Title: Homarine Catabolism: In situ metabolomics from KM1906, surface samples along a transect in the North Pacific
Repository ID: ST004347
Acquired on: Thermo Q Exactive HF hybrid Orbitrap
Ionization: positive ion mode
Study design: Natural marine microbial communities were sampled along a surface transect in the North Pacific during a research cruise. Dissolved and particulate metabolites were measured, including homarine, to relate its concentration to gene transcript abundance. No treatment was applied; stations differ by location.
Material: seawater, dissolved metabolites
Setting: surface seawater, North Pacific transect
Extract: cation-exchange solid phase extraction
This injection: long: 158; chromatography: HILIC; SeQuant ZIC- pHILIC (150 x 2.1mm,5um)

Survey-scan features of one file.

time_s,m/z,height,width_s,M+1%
347,139.112,1.9e4,29,-
348,62.982,7.3e4,36,-
348,216.095,4.0e4,31,-
348,117.102,3.4e4,6,-
348,188.128,3.0e4,15,-
349,264.159,2.4e4,57,-
349,122.060,2.2e4,19,-
350,198.185,2.8e4,12,-
350,179.064,2.4e4,13,-
351,106.053,3.9e4,57,-
351,144.087,2.6e4,6,-
351,355.934,2.0e4,63,-
352,313.996,5.2e4,102,-
352,230.084,1.5e4,6,-
353,126.055,2.2e4,16,-
353,359.205,2.1e4,5,-
353,425.267,2.0e4,9,-
353,146.067,1.9e4,6,-
353,239.128,1.9e4,26,-
353,126.075,1.9e4,17,-
354,207.018,5.3e4,441,-
354,193.002,4.6e4,114,-
354,114.066,3.4e4,19,-
354,158.137,3.0e4,65,-
354,73.040,1.9e4,16,-
354,274.122,1.9e4,16,-
354,342.202,1.9e4,11,-
355,195.027,6.3e4,27,-
355,102.067,5.4e4,25,-
355,342.107,3.7e4,46,-
355,115.076,1.8e4,15,-
355,70.041,1.8e4,14,-
355,183.102,1.8e4,6,-
355,154.123,1.7e4,8,-
355,157.170,1.6e4,12,-
356,469.938,2.3e4,12,-
356,71.050,2.1e4,10,-
357,114.105,2.6e4,13,-
357,151.097,2.4e4,46,-
357,128.143,2.3e4,12,-
357,189.148,1.7e4,14,-
357,112.112,1.5e4,8,-
358,98.091,4.2e4,7,-
358,680.481,2.7e4,31,-
358,192.138,1.6e4,10,-
358,136.076,1.6e4,49,-
358,265.177,1.5e4,7,-
358,117.139,1.5e4,12,-
358,106.065,1.7e4,8,-
358,149.014,1.7e4,22,-
358,183.186,1.6e4,7,-
359,169.122,2.5e4,15,-
359,316.188,1.5e4,11,-
359,416.374,1.5e4,10,-
360,140.959,4.1e4,36,-
360,137.107,2.4e4,22,-
360,171.102,1.9e4,15,-
360,136.112,1.9e4,17,-
360,262.238,1.9e4,34,-
360,234.134,1.8e4,9,-
360,130.065,1.6e4,21,-
360,226.211,1.5e4,10,-
361,218.211,2.0e4,32,-
361,208.170,2.0e4,75,-
361,268.154,1.8e4,39,-
361,97.992,1.7e4,15,-
361,394.353,1.6e4,37,-
361,275.175,1.6e4,8,-
361,175.140,1.5e4,7,-
361,82.066,1.5e4,6,-
362,398.374,2.7e4,23,-
362,709.514,1.5e4,16,-
362,240.232,1.5e4,19,-
363,185.117,2.1e4,29,-
363,132.121,2.0e4,15,-
364,212.165,2.0e4,53,-
364,117.066,1.7e4,45,-
365,114.105,2.1e4,23,-
365,288.253,1.4e4,18,-
366,343.295,5.4e4,253,-
366,89.060,2.1e4,28,-
366,343.154,2.0e4,74,-
366,156.102,1.6e4,18,-
367,194.998,1.6e4,9,-
368,316.285,1.9e4,60,-
368,428.276,1.5e4,9,-
369,236.952,2.8e4,27,-
369,246.243,2.0e4,21,-
369,157.170,1.7e4,24,-
370,180.982,1.6e4,33,-
370,121.101,1.5e4,19,-
371,71.050,1.8e4,8,-
371,214.984,1.6e4,34,-
371,366.373,1.6e4,52,-
372,344.299,1.5e4,13,-
373,318.300,1.7e4,19,-
373,275.175,1.5e4,17,-
374,133.064,1.6e4,39,-
375,88.096,1.7e4,8,-
376,227.294,1.8e4,36,-
376,251.985,1.5e4,24,-
377,166.050,5.7e4,46,-
377,180.102,1.9e4,68,-
377,149.117,1.6e4,62,-
377,194.997,1.5e4,21,-
377,240.918,1.4e4,10,-
378,141.066,1.8e4,46,-
379,65.027,1.5e4,35,-
379,215.164,1.5e4,14,-
380,148.039,2.9e4,42,-
380,188.032,2.9e4,34,-
380,399.891,2.2e4,27,-
381,97.065,2.8e4,36,-
381,304.248,2.1e4,51,-
381,225.033,1.6e4,24,-
382,189.148,1.6e4,29,-
382,188.092,1.5e4,17,-
383,401.887,1.7e4,62,-
383,160.133,1.6e4,31,-
383,259.169,1.6e4,12,-
383,428.275,1.6e4,16,-
383,280.165,1.5e4,8,-
383,240.232,1.5e4,8,-
384,211.108,5.1e4,37,-
384,105.045,4.0e4,102,-
385,240.142,6.3e4,211,-
385,126.055,3.4e4,34,-
385,182.118,2.0e4,14,-
385,162.984,1.7e4,12,-
386,131.162,2.0e4,61,-
386,288.113,1.7e4,26,-
386,316.188,1.5e4,19,-
386,183.102,1.7e4,65,-
388,136.112,1.7e4,61,-
389,231.251,1.5e4,5,-
391,144.081,1.4e4,15,-
392,371.327,1.9e4,46,-
392,111.081,1.7e4,58,-
392,216.159,1.5e4,6,-
393,125.090,5.2e4,329,-
393,315.301,4.4e4,73,-
393,217.061,2.3e4,48,-
393,170.154,1.9e4,64,-
393,340.348,1.7e4,37,-
393,230.085,1.6e4,35,-
393,228.123,1.6e4,68,-
394,188.092,1.6e4,21,-
394,109.065,1.6e4,28,-
394,330.264,1.5e4,45,-
394,158.096,1.5e4,22,-
395,128.107,1.7e4,37,-
396,98.091,2.7e4,23,-
396,139.112,1.6e4,15,-
396,432.238,1.6e4,55,-
397,137.046,7.8e4,31,-
398,140.034,3.8e4,33,-
398,285.973,2.7e4,22,-
398,360.180,2.3e4,60,-
398,143.081,1.7e4,13,-
398,132.066,1.6e4,36,-
398,115.076,1.6e4,37,-
398,133.097,1.5e4,35,-
399,202.180,2.9e4,60,-
400,269.057,3.7e4,22,-
400,457.069,2.5e4,29,-
400,114.055,2.2e4,36,-
400,240.232,1.9e4,12,-
400,128.144,1.9e4,36,-
400,202.107,1.6e4,28,-
400,408.368,1.5e4,4,-
400,85.051,1.7e4,20,-
400,356.279,1.7e4,22,-
400,318.300,1.6e4,20,-
400,73.040,1.4e4,35,-
401,156.991,2.7e4,32,-
401,188.966,1.9e4,15,-
401,302.305,1.9e4,37,-
401,468.972,1.9e4,17,-
401,124.039,1.6e4,37,-
402,154.050,3.8e4,27,-
402,213.094,1.8e4,22,-
402,144.081,1.6e4,21,-
403,198.149,1.8e4,65,-
403,156.102,1.6e4,31,-
403,160.133,1.5e4,12,-
404,123.117,2.1e4,46,-
404,190.964,1.6e4,14,-
405,275.175,2.1e4,13,-
405,227.292,1.7e4,20,-
405,475.298,1.6e4,11,-
405,82.066,1.5e4,22,-
405,202.217,1.5e4,36,-
405,350.326,1.5e4,7,-
406,140.082,1.6e4,18,-
406,89.060,1.6e4,21,-
406,338.056,1.6e4,30,-
406,216.159,1.4e4,18,-
408,126.091,1.7e4,41,-
408,185.117,1.7e4,20,-
409,130.065,1.8e4,26,-
409,240.170,1.6e4,43,-
410,172.097,4.0e4,87,-
410,162.112,3.8e4,20,-
410,226.211,2.3e4,52,-
410,142.004,1.9e4,62,-
411,304.176,1.7e4,11,-
411,157.122,1.5e4,21,-
412,136.076,1.8e4,10,-
412,179.064,1.7e4,7,-
412,106.066,1.5e4,14,-
413,143.107,1.6e4,31,-
413,144.077,1.5e4,22,-
413,138.091,1.5e4,7,-
414,98.090,3.3e4,8,-
414,180.982,1.8e4,22,-
416,111.081,1.9e4,18,-
416,268.154,1.8e4,20,-
416,200.128,1.4e4,8,-
417,137.107,1.8e4,14,-
417,202.144,1.5e4,14,-
418,215.088,2.9e4,8,-
418,216.142,2.6e4,16,-
418,326.056,2.2e4,26,-
418,139.112,2.1e4,19,-
418,330.264,2.0e4,19,-
418,212.164,1.9e4,12,-
418,130.065,1.8e4,12,-
418,130.123,1.6e4,11,-
418,213.113,1.5e4,15,-
418,302.305,1.5e4,9,-
419,300.885,2.0e4,30,-
419,204.066,1.9e4,17,-
419,322.910,1.9e4,37,-
419,384.109,1.5e4,21,-
419,78.956,1.5e4,12,-
419,99.038,1.4e4,18,-
420,98.091,3.8e4,10,-
420,151.144,3.7e4,14,-
420,77.073,2.0e4,20,-
420,141.091,1.8e4,9,-
420,258.039,1.5e4,10,-
421,520.355,1.7e4,12,-
421,304.248,1.7e4,22,-
421,118.089,1.6e4,12,-
422,244.118,2.4e4,17,-
422,136.062,1.8e4,25,-
422,164.971,1.7e4,40,-
422,340.348,1.7e4,25,-
422,230.175,1.6e4,62,-
422,116.045,1.6e4,6,-
423,119.053,6.7e4,23,-
423,228.091,2.0e4,10,-
423,114.066,1.7e4,9,-
423,197.128,1.5e4,11,-
423,275.175,1.5e4,9,-
424,71.069,2.6e4,13,-
424,227.290,2.4e4,11,-
424,83.086,2.0e4,10,-
425,139.018,4.6e4,41,-
425,180.057,1.9e4,11,-
425,196.080,1.7e4,16,-
425,316.285,1.5e4,10,-
426,136.021,6.4e4,5,-
426,148.097,2.9e4,21,-
426,141.983,2.2e4,8,-
426,552.871,2.2e4,40,-
426,189.123,2.0e4,10,-
426,204.044,1.9e4,22,-
426,157.170,1.8e4,33,-
426,189.066,5.3e4,26,-
426,155.107,2.7e4,17,-
426,123.041,2.1e4,20,-
426,100.040,1.9e4,70,-
426,226.107,1.7e4,14,-
427,157.097,6.9e4,27,-
427,239.128,2.0e4,13,-
427,113.060,1.6e4,38,-
428,170.118,2.2e4,54,-
428,99.025,2.2e4,20,-
428,109.065,1.7e4,6,-
429,89.080,4.0e4,121,-
429,124.112,1.5e4,6,-
430,136.021,5.3e4,5,-
430,162.984,2.3e4,15,-
430,168.946,2.3e4,17,-
431,382.130,3.4e4,8,-
431,84.081,2.7e4,13,-
431,192.123,2.1e4,12,-
431,105.069,1.9e4,8,-
431,153.077,1.9e4,74,-
431,493.327,1.8e4,29,-
432,120.056,7.4e4,10,-
432,216.095,6.8e4,5,-
432,123.055,4.7e4,14,-
432,107.061,4.5e4,11,-
432,159.022,4.5e4,7,-
432,137.057,4.3e4,16,-
432,84.056,4.2e4,8,-
432,401.887,3.3e4,13,-
432,144.081,2.9e4,11,-
432,113.071,2.6e4,27,-
432,174.113,2.4e4,45,-
432,249.124,2.3e4,5,-
432,110.060,2.2e4,37,-
432,122.071,2.0e4,6,-
432,395.919,1.9e4,19,-
433,97.040,7.6e4,17,-
433,69.045,5.6e4,7,-
433,85.051,4.5e4,8,-
433,112.087,3.8e4,34,-
433,212.033,2.7e4,25,-
433,174.055,2.5e4,5,-
433,158.081,2.4e4,18,-
433,212.164,2.4e4,5,-
433,104.107,2.3e4,50,-
433,106.065,2.2e4,9,-
433,135.067,2.2e4,5,-
433,71.050,1.9e4,15,-
434,336.326,5.9e4,91,-
434,152.071,4.6e4,18,-
434,91.051,4.1e4,34,-
434,355.368,3.6e4,18,-
434,138.066,3.1e4,14,-
434,109.076,3.0e4,29,-
434,399.891,2.8e4,18,-
434,213.093,2.6e4,27,-
434,144.927,2.5e4,69,-
434,128.107,2.5e4,29,-
434,117.111,2.2e4,45,-
434,136.076,1.9e4,17,-
434,160.097,1.9e4,23,-
435,111.056,6.4e4,10,-
435,140.045,6.3e4,25,-
435,424.264,4.6e4,22,-
435,382.877,4.2e4,14,-
435,169.122,2.8e4,10,-
435,115.076,1.9e4,28,-
436,82.053,3.8e4,29,-
436,187.126,3.1e4,17,-
436,536.166,2.9e4,9,-
436,294.076,2.9e4,22,-
436,199.054,2.8e4,23,-
436,183.169,2.1e4,65,-
436,135.010,2.0e4,10,-
436,68.050,1.9e4,23,-
437,354.099,5.1e4,23,-
437,97.065,3.2e4,14,-
437,226.211,3.1e4,7,-
437,153.091,2.6e4,8,-
437,72.045,1.7e4,8,-
437,93.045,4.5e4,25,-
437,150.964,3.7e4,21,-
437,248.164,2.5e4,20,-
438,181.646,4.7e4,25,-
438,151.050,3.6e4,21,-
438,256.059,3.1e4,20,-
438,208.935,2.9e4,23,-
438,100.040,2.8e4,11,-
438,71.069,2.1e4,5,-
438,129.139,1.9e4,7,-
439,86.097,6.7e4,36,-
439,126.066,3.8e4,38,-
439,66.035,3.5e4,12,-
439,141.963,2.4e4,7,-
440,104.968,3.1e4,21,-
440,251.223,3.0e4,26,-
441,197.067,6.4e4,25,-
441,163.001,4.6e4,20,-
441,208.181,2.8e4,36,-
441,123.993,2.0e4,20,-
442,98.024,7.3e4,23,-
442,90.916,5.1e4,11,-
442,180.380,4.8e4,19,-
442,186.953,4.0e4,85,-
442,108.081,3.6e4,30,-
442,108.927,3.6e4,15,-
442,193.134,2.8e4,14,-
442,106.948,2.3e4,11,-
442,552.872,2.1e4,6,-
443,115.948,6.9e4,16,-
443,199.127,5.7e4,13,-
443,239.064,5.1e4,9,-
443,329.280,4.9e4,51,-
443,218.970,4.8e4,19,-
443,227.287,4.4e4,32,-
443,193.095,4.0e4,57,-
444,136.994,6.8e4,16,-
444,234.070,3.1e4,6,-
444,239.128,2.9e4,11,-
444,174.055,2.8e4,37,-
444,117.102,2.7e4,32,-
445,176.139,6.3e4,22,-
445,60.058,4.7e4,34,-
445,142.080,4.5e4,9,-
445,117.754,2.9e4,16,-
445,288.290,2.8e4,34,-
445,332.186,2.3e4,23,-
445,181.641,2.0e4,7,-
446,191.045,3.6e4,9,-
446,178.986,5.0e4,49,-
